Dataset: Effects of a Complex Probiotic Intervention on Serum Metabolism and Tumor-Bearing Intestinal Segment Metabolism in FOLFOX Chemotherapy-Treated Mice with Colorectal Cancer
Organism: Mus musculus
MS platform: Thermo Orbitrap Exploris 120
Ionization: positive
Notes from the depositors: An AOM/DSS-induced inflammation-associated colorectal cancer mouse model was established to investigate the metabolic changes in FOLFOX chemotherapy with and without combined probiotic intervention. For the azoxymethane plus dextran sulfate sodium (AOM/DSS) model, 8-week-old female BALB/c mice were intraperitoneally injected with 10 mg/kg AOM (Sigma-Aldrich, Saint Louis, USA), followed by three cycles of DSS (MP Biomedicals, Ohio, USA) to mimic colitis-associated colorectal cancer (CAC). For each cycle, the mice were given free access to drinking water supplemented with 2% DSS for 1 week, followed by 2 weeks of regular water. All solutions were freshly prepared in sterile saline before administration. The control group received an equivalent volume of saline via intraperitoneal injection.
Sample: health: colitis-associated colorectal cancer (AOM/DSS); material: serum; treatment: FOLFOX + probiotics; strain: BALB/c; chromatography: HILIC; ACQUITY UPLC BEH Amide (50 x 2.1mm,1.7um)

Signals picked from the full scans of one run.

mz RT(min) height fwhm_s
692.407 0.69 2.0e5 8
200.034 0.69 1.9e5 3
822.606 0.70 1.3e6 5
836.548 0.70 7.6e5 3
838.559 0.70 5.6e5 4
793.555 0.70 5.2e5 9
821.533 0.70 4.5e5 9
212.118 0.70 4.4e5 5
661.607 0.70 3.2e5 3
794.606 0.70 3.1e5 5
653.414 0.70 2.5e5 5
159.008 0.70 2.3e5 4
802.593 0.71 2.1e6 8
866.625 0.71 1.6e6 6
172.087 0.71 6.3e5 33
872.558 0.71 4.0e5 19
870.651 0.71 3.6e5 5
401.262 0.71 2.6e5 10
102.091 0.71 2.4e5 41
824.655 0.71 2.1e5 9
89.843 0.71 1.8e5 9
318.300 0.72 1.3e6 5
842.625 0.72 1.2e6 7
244.264 0.72 8.6e5 5
848.558 0.72 6.0e5 20
845.530 0.72 5.6e5 19
200.237 0.72 5.5e5 3
279.083 0.72 3.1e5 5
614.485 0.72 2.8e5 39
249.185 0.72 2.7e5 6
149.071 0.72 2.5e5 29
163.042 0.72 2.4e5 4
525.375 0.72 2.0e5 13
918.611 0.72 2.0e5 4
792.592 0.72 1.8e5 7
126.055 0.72 1.7e5 30
628.538 0.72 1.4e5 29
848.654 0.72 1.4e5 5
300.290 0.73 1.4e6 5
857.587 0.73 1.9e5 20
712.454 0.73 1.8e5 6
252.126 0.73 1.6e5 3
897.476 0.73 1.4e5 7
125.071 0.74 2.0e6 38
226.180 0.74 1.7e6 4
244.191 0.74 1.6e6 4
169.076 0.74 1.1e6 33
130.086 0.74 4.8e5 15
198.185 0.74 3.7e5 4
266.173 0.74 3.4e5 3
137.071 0.74 3.3e5 18
147.055 0.74 3.1e5 30
307.108 0.74 2.5e5 29
671.582 0.74 2.3e5 11
818.593 0.74 2.2e5 5
568.341 0.74 2.1e5 6
191.023 0.74 2.0e5 3
493.293 0.74 1.9e5 15
313.183 0.74 1.9e5 7
129.102 0.74 1.5e5 30
239.149 0.74 1.2e5 25
111.055 0.75 3.0e6 39
218.092 0.75 2.4e6 28
88.076 0.75 1.7e6 29
173.071 0.75 1.3e6 33
175.087 0.75 1.0e6 37
158.060 0.75 8.7e5 27
122.071 0.75 8.1e5 27
170.071 0.75 6.1e5 29
767.541 0.75 5.7e5 10
178.071 0.75 5.5e5 29
191.082 0.75 4.7e5 29
114.091 0.75 4.6e5 32
130.065 0.75 4.4e5 26
149.023 0.75 4.2e5 52
180.175 0.75 4.1e5 3
246.134 0.75 3.7e5 7
286.101 0.75 3.6e5 12
81.045 0.75 3.5e5 28
167.093 0.75 3.5e5 5
251.077 0.75 3.1e5 3
85.076 0.75 2.8e5 27
154.053 0.75 2.8e5 3
272.186 0.75 2.6e5 12
421.259 0.75 2.6e5 8
171.092 0.75 2.6e5 21
288.253 0.75 2.5e5 10
199.180 0.75 2.3e5 45
137.046 0.75 2.1e5 3
566.514 0.75 2.0e5 15
219.076 0.75 1.9e5 29
867.543 0.75 1.9e5 13
135.044 0.75 1.8e5 28
102.055 0.75 1.8e5 29
795.070 0.75 1.7e5 9
873.560 0.75 1.7e5 19
291.113 0.75 1.6e5 25
379.249 0.75 1.6e5 14
854.558 0.75 1.5e5 28
600.469 0.75 1.4e5 26
108.056 0.76 1.3e6 29
171.149 0.76 7.2e5 39
524.371 0.76 5.6e5 22
177.066 0.76 5.3e5 29
245.095 0.76 3.9e5 4
627.535 0.76 3.5e5 29
140.082 0.76 3.4e5 5
668.563 0.76 2.6e5 16
85.028 0.76 2.4e5 48
796.077 0.76 2.3e5 6
423.276 0.76 2.2e5 9
640.567 0.76 2.1e5 13
72.044 0.76 1.6e5 36
89.071 0.76 1.5e5 25
344.316 0.77 6.1e5 5
770.482 0.77 3.9e5 15
181.097 0.77 3.8e5 5
670.578 0.77 3.4e5 19
611.185 0.77 3.1e5 55
124.087 0.77 2.9e5 27
443.273 0.77 2.6e5 9
306.124 0.77 2.5e5 31
865.529 0.77 2.3e5 13
445.289 0.77 1.9e5 11
266.196 0.77 1.8e5 3
211.119 0.77 1.4e5 6
774.564 0.79 1.1e6 13
881.505 0.79 3.0e5 13
904.587 0.79 2.5e5 31
540.447 0.79 2.2e5 48
920.587 0.79 1.9e5 26
642.581 0.79 1.3e5 15
84.734 0.79 1.1e5 5
776.579 0.80 1.9e6 11
186.222 0.80 1.1e6 76
465.286 0.80 2.7e5 9
246.243 0.80 2.5e5 5
282.120 0.80 2.0e5 5
242.175 0.80 1.7e5 7
388.342 0.80 1.5e5 3
884.524 0.80 1.2e5 9
820.642 0.81 4.3e5 11
139.050 0.81 2.6e5 4
771.486 0.81 1.9e5 15
678.470 0.81 1.8e5 15
257.067 0.81 1.5e5 24
295.165 0.81 1.5e5 5
128.071 0.81 1.4e5 29
893.561 0.81 1.3e5 19
173.067 0.82 5.1e5 5
192.048 0.82 3.5e5 5
818.632 0.82 2.3e5 11
209.074 0.82 2.1e5 5
174.128 0.82 2.0e5 43
130.061 0.82 1.9e5 5
791.566 0.82 1.6e5 15
372.274 0.82 1.5e5 5
213.052 0.82 1.5e5 5
274.094 0.82 1.4e5 21
161.044 0.82 1.2e5 7
167.082 0.83 4.7e5 29
118.086 0.83 3.0e5 34
128.082 0.83 2.3e5 38
883.518 0.84 2.1e5 13
790.558 0.84 2.0e5 11
909.535 0.84 1.8e5 20
103.050 0.85 2.8e5 5
335.222 0.85 1.9e5 9
115.050 0.85 1.7e5 4
333.206 0.85 1.6e5 5
213.039 0.85 1.4e5 5
237.149 0.85 1.2e5 5
317.212 0.85 1.2e5 7
166.050 0.85 1.0e5 5
175.083 0.86 6.5e5 5
902.577 0.86 6.5e5 33
197.065 0.86 4.5e5 5
104.071 0.86 3.0e5 23
209.023 0.86 2.0e5 10
132.987 0.86 1.8e5 12
907.528 0.86 1.5e5 25
148.961 0.86 1.3e5 8
858.593 0.86 1.1e5 13
402.358 0.86 1.1e5 3
144.982 0.87 8.0e5 27
146.980 0.87 3.6e5 24
97.040 0.87 2.6e5 29
221.092 0.87 2.3e5 31
312.217 0.87 2.0e5 9
235.119 0.87 1.5e5 6
175.050 0.89 2.3e5 29
148.060 0.89 2.2e5 29
189.066 0.89 1.9e5 29
246.170 0.89 1.7e5 3
287.078 0.89 1.7e5 26
184.003 0.89 1.3e5 15
88.039 0.89 1.3e5 3
822.652 0.89 1.2e5 13
326.080 0.89 1.2e5 8
290.125 0.89 9.3e4 9
270.113 0.89 8.9e4 3
391.285 0.89 8.8e4 3
114.055 0.89 7.8e4 5
750.564 0.90 3.2e5 11
191.077 0.90 2.3e5 5
511.303 0.90 2.2e5 15
154.098 0.90 2.0e5 7
253.093 0.90 2.0e5 4
571.462 0.90 1.2e5 29
716.555 0.90 9.8e4 5
773.532 0.90 9.4e4 7
801.549 0.90 9.3e4 5
75.093 0.90 7.9e4 7
202.217 0.91 5.8e5 8
213.059 0.91 5.4e5 5
229.033 0.91 2.5e5 5
174.066 0.91 2.1e5 36
390.156 0.91 2.1e5 23
258.109 0.91 1.6e5 3
823.546 0.91 1.3e5 17
533.287 0.91 1.3e5 11
127.087 0.91 1.2e5 22
304.108 0.91 9.7e4 5
103.039 0.91 9.7e4 19
978.594 0.91 9.6e4 4
921.592 0.91 9.4e4 16
687.203 0.91 9.4e4 15
88.503 0.91 8.7e4 5
826.565 0.92 5.1e5 13
300.254 0.92 3.3e5 5
329.140 0.92 3.1e5 12
794.627 0.92 2.5e5 10
491.277 0.92 2.0e5 15
850.565 0.92 1.6e5 16
531.270 0.92 1.1e5 9
204.077 0.92 1.1e5 16
479.005 0.92 1.0e5 3
95.060 0.92 8.4e4 7
109.059 0.92 7.0e4 7
145.076 0.93 9.0e5 6
457.023 0.93 8.6e5 5
441.049 0.93 6.5e5 6
122.081 0.93 6.5e5 33
137.046 0.93 6.3e5 6
341.073 0.93 4.7e5 5
140.118 0.93 4.6e5 35
258.984 0.93 3.5e5 6
856.584 0.93 3.3e5 27
274.958 0.93 2.7e5 5
472.997 0.93 2.6e5 5
509.288 0.93 2.4e5 17
725.563 0.93 1.9e5 22
379.029 0.93 1.7e5 3
227.994 0.93 1.6e5 13
88.022 0.93 1.6e5 27
850.571 0.93 1.6e5 8
243.010 0.93 1.3e5 5
803.628 0.93 1.2e5 7
787.659 0.93 1.2e5 11
485.288 0.93 1.1e5 7
430.377 0.93 1.0e5 14
509.312 0.93 1.0e5 7
303.124 0.93 9.9e4 7
527.435 0.93 8.9e4 18
126.103 0.93 8.0e4 11
130.159 0.94 1.5e6 5
120.066 0.94 5.3e5 29
822.538 0.94 3.1e5 15
132.102 0.94 2.9e5 35
851.639 0.94 2.0e5 19
596.416 0.94 1.9e5 19
289.064 0.94 1.9e5 14
222.058 0.94 1.2e5 9
673.326 0.94 9.2e4 8
923.505 0.94 8.8e4 13
176.082 0.94 7.1e4 7
385.306 0.95 1.3e5 15
307.094 0.95 1.1e5 9
288.290 0.95 1.0e5 3
700.572 0.95 8.8e4 11
388.141 0.95 7.7e4 5
321.060 0.97 7.3e5 7
218.212 0.97 5.8e5 5
305.086 0.97 5.6e5 5
90.055 0.97 3.7e5 29
194.139 0.97 2.0e5 3
453.344 0.97 1.5e5 12
144.066 0.97 1.5e5 23
246.134 0.97 1.3e5 9
467.302 0.97 1.0e5 11
543.038 0.97 1.0e5 9
500.189 0.97 9.5e4 3
151.061 0.98 1.6e6 7
138.055 0.98 1.0e6 5
283.104 0.98 9.7e5 6
186.076 0.98 9.5e5 5
168.066 0.98 3.2e5 7
310.223 0.98 2.9e5 3
200.997 0.98 2.2e5 26
226.069 0.98 1.7e5 5
98.975 0.98 1.7e5 21
650.440 0.98 1.5e5 18
157.975 0.98 1.3e5 17
431.266 0.98 1.2e5 8
96.044 0.98 1.2e5 11
231.170 0.98 9.9e4 6
316.285 0.98 9.4e4 3
378.322 0.98 8.2e4 6
238.165 1.00 1.8e5 3
179.064 1.00 9.6e4 9
489.315 1.00 7.2e4 6
140.002 1.01 7.1e5 25
283.094 1.01 1.6e5 11
171.055 1.01 7.6e4 10
181.028 1.02 3.9e5 24
282.191 1.02 2.5e5 4
98.071 1.02 1.6e5 40
194.118 1.02 1.2e5 3
106.032 1.02 1.1e5 14
262.238 1.02 1.0e5 4
905.593 1.02 8.8e4 13
158.012 1.03 2.9e5 24
596.344 1.03 2.4e5 16
139.915 1.03 1.6e5 15
482.325 1.03 1.0e5 11
146.081 1.03 1.0e5 8
208.118 1.03 9.0e4 5
117.066 1.03 6.7e4 5
235.108 1.04 8.7e5 6
218.082 1.04 5.3e5 6
222.020 1.04 3.5e5 6
206.046 1.04 2.8e5 6
160.060 1.04 2.7e5 27
101.071 1.04 2.1e5 40
176.070 1.04 2.0e5 7
375.130 1.04 1.5e5 9
107.967 1.04 1.3e5 19
142.035 1.04 1.1e5 13
176.983 1.04 9.4e4 8
172.153 1.04 6.6e4 7
183.062 1.04 6.1e4 4
184.064 1.05 2.1e6 6
199.999 1.05 3.5e5 13
513.471 1.05 2.6e5 12
158.973 1.05 2.1e5 11
758.499 1.05 1.6e5 5
175.985 1.05 9.7e4 9
757.588 1.05 8.8e4 9
468.390 1.05 7.4e4 5
199.001 1.06 5.5e5 29
70.065 1.06 2.1e5 33
293.042 1.06 1.0e5 4
133.079 1.06 9.7e4 9
165.051 1.07 2.8e5 20
277.068 1.07 2.4e5 6
252.003 1.07 2.2e5 5
293.030 1.07 1.4e5 4
88.051 1.07 1.4e5 23
585.477 1.07 8.2e4 9
802.624 1.07 8.2e4 3
106.040 1.07 8.2e4 10
233.092 1.07 7.0e4 5
174.185 1.08 2.1e6 5
512.468 1.08 6.7e5 13
743.575 1.08 1.0e5 8
520.510 1.08 8.2e4 5
249.028 1.10 5.5e5 6
776.558 1.10 4.7e5 14
253.141 1.10 1.4e5 4
339.134 1.10 1.2e5 13
267.039 1.10 9.6e4 3
140.082 1.10 8.1e4 5
127.098 1.11 5.8e5 19
510.452 1.11 3.1e5 11
375.037 1.11 3.0e5 4
243.098 1.11 1.7e5 5
113.046 1.11 1.6e5 26
137.107 1.11 1.5e5 23
871.610 1.11 1.4e5 5
615.488 1.11 9.6e4 15
176.082 1.11 8.0e4 3
829.620 1.12 1.2e6 7
845.593 1.12 7.0e5 7
827.606 1.12 4.8e5 6
847.608 1.12 4.7e5 5
136.062 1.12 4.6e5 7
162.066 1.12 3.3e5 29
843.578 1.12 3.0e5 7
855.635 1.12 2.7e5 7
110.071 1.12 2.6e5 36
188.082 1.12 2.3e5 41
857.647 1.12 1.7e5 5
409.200 1.12 1.7e5 3
554.324 1.12 1.7e5 7
838.683 1.12 1.4e5 8
266.010 1.12 1.4e5 3
794.605 1.12 1.1e5 4
276.196 1.12 9.8e4 3
873.622 1.12 9.5e4 4
823.670 1.12 8.8e4 3
